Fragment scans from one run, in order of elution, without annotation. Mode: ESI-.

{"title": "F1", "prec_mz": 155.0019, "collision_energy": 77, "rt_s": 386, "mz_values": [48.999, 61.818, 95.388, 45.597], "intensity_values": [100, 95, 91, 72]}

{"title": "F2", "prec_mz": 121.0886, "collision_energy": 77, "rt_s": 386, "mz_values": [121.089, 42.107, 40.477, 58.948, 55.158, 61.435], "intensity_values": [100, 7, 7, 7, 7, 6]}

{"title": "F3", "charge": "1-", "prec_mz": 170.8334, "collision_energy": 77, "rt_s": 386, "mz_values": [170.834, 65.011, 131.853, 52.033], "intensity_values": [100, 1, 1, 1]}

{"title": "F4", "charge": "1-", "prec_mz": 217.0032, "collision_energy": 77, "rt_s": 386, "mz_values": [59.014, 174.993, 217.003, 80.917], "intensity_values": [100, 37, 11, 3]}

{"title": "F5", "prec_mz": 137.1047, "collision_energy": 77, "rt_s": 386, "mz_values": [137.105, 89.161, 52.554, 40.548, 52.873, 77.694, 52.136], "intensity_values": [100, 2, 2, 2, 2, 2, 2]}

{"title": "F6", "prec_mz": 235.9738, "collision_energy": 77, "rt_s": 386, "mz_values": [59.014, 154.058, 53.283, 91.784, 144.352, 87.720, 51.845, 165.453, 86.117, 138.600], "intensity_values": [100, 14, 11, 10, 8, 8, 8, 8, 7, 7]}

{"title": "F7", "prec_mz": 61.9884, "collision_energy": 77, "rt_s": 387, "mz_values": [61.988, 45.994], "intensity_values": [100, 7]}

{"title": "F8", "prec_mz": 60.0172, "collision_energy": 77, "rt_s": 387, "mz_values": [60.017], "intensity_values": [100]}

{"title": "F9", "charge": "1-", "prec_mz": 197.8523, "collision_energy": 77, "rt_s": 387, "mz_values": [61.988, 197.853, 45.994], "intensity_values": [100, 4, 3]}

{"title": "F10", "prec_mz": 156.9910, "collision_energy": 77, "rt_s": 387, "mz_values": [59.014, 138.285, 53.151, 95.695, 57.285, 122.756, 52.392, 92.240, 107.783], "intensity_values": [100, 7, 7, 6, 6, 6, 6, 6, 5]}

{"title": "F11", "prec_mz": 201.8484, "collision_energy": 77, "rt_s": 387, "mz_values": [61.988, 59.014, 72.923, 161.887], "intensity_values": [100, 73, 6, 5]}

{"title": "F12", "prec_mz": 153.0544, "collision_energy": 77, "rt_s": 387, "mz_values": [47.999, 84.009, 58.047, 51.978, 51.975], "intensity_values": [100, 14, 13, 13, 12]}

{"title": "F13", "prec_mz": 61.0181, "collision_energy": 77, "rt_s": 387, "mz_values": [61.018], "intensity_values": [100]}

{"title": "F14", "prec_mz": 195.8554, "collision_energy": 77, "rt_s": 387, "mz_values": [61.988, 45.994], "intensity_values": [100, 5]}

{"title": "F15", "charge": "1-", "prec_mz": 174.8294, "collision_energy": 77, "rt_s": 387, "mz_values": [174.829, 41.917, 119.707, 66.563, 42.126], "intensity_values": [100, 3, 3, 3, 3]}

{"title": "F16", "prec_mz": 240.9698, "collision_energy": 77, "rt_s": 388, "mz_values": [59.014, 213.247, 136.882, 182.980, 98.133], "intensity_values": [100, 16, 14, 12, 12]}

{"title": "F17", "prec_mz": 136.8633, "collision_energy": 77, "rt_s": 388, "mz_values": [136.863, 99.926], "intensity_values": [100, 10]}

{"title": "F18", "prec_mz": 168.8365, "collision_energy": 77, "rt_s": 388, "mz_values": [168.837, 74.066, 49.761, 87.667, 129.672, 132.357, 86.385, 56.937], "intensity_values": [100, 1, 1, 1, 1, 1, 1, 1]}

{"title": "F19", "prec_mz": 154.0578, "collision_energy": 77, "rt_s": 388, "mz_values": [48.000, 154.058], "intensity_values": [100, 3]}

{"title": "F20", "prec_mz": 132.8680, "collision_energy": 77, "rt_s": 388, "mz_values": [132.868, 75.382, 89.555, 47.435, 51.435, 84.522, 74.994, 62.932, 73.804, 41.651], "intensity_values": [100, 3, 3, 3, 2, 2, 2, 2, 2, 2]}

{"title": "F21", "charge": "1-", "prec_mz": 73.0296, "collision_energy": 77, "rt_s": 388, "mz_values": [73.030, 54.248], "intensity_values": [100, 5]}

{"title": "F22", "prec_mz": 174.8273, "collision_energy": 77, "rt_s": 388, "mz_values": [174.829, 89.629, 81.781, 61.346], "intensity_values": [100, 5, 5, 4]}

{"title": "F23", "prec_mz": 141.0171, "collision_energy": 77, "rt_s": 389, "mz_values": [59.014], "intensity_values": [100]}

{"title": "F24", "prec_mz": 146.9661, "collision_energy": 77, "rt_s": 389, "mz_values": [61.988, 45.993], "intensity_values": [100, 5]}

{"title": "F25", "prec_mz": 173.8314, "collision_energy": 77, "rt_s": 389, "mz_values": [173.831, 61.989, 108.421, 101.088], "intensity_values": [100, 22, 20, 18]}

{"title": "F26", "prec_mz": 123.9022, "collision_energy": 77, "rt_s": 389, "mz_values": [123.902, 105.052, 109.906, 65.129, 107.413], "intensity_values": [100, 8, 8, 8, 7]}

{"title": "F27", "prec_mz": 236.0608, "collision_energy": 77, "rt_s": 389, "mz_values": [59.014, 154.058, 99.047, 165.980, 208.021, 100.933], "intensity_values": [100, 12, 8, 8, 8, 8]}

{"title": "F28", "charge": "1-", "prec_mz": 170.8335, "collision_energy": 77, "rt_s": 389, "mz_values": [170.834, 40.958], "intensity_values": [100, 1]}

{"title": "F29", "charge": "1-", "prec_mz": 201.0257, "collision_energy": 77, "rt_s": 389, "mz_values": [59.014, 157.036, 61.989, 201.027], "intensity_values": [100, 7, 5, 4]}

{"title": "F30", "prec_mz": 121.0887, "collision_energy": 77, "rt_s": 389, "mz_values": [121.089, 41.450, 47.391, 42.616], "intensity_values": [100, 6, 6, 6]}

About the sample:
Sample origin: Escherichia coli
Acquired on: Thermo Orbitrap Exploris 240
Time: 2 h
Treatment: untreated growth control
Strain: clinical isolate
Material: bacterial cell pellet
This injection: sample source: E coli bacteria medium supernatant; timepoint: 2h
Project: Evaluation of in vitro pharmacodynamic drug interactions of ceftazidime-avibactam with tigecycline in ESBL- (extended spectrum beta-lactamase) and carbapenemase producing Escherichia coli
